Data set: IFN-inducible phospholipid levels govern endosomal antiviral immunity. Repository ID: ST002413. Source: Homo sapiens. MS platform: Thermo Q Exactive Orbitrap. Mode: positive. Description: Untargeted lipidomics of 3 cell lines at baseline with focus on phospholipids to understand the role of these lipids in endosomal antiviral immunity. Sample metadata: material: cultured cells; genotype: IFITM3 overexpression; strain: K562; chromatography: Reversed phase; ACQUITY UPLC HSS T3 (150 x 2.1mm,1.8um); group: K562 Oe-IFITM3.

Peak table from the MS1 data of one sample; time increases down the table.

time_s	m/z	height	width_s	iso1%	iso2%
722	982.879	1.5e4	6	-	-
722	141.157	1.3e4	40	-	-
722	141.121	1.3e4	24	-	-
722	185.129	7.5e3	9	-	-
723	860.806	7.8e4	7	55	-
723	822.790	2.6e4	4	46	-
723	848.805	2.4e4	5	50	-
723	127.118	2.4e4	12	-	-
723	235.226	1.1e4	23	-	-
723	562.929	8.9e3	7	-	-
723	664.457	8.9e3	11	-	-
723	395.312	8.3e3	12	-	-
723	164.144	8.2e3	76	-	-
723	918.848	8.1e4	5	82	-
723	886.821	4.5e4	8	57	-
723	938.853	4.3e4	5	-	-
723	155.160	4.2e4	12	-	-
723	132.133	2.3e4	23	-	-
723	944.863	1.9e4	5	-	-
723	199.144	9.7e3	59	-	-
723	239.149	8.4e3	32	-	-
723	214.217	7.8e3	7	-	-
723	263.237	7.7e3	16	-	-
723	531.441	6.3e3	5	-	-
725	912.838	5.6e4	5	67	-
725	186.168	1.5e4	179	-	-
725	202.144	9.4e3	19	-	-
725	459.351	1.2e4	52	-	-
725	874.822	1.0e4	6	-	-
725	1033.867	9.3e3	16	-	-
725	235.169	7.9e3	42	-	-
725	183.149	7.8e3	4	-	-
725	700.599	6.5e3	6	-	-
726	169.177	2.5e4	14	-	-
726	127.129	2.3e4	14	-	-
726	589.555	1.8e4	4	-	-
726	183.194	1.4e4	9	-	-
726	253.216	9.5e3	62	-	-
726	215.978	9.0e3	79	-	-
726	197.211	8.3e3	7	-	-
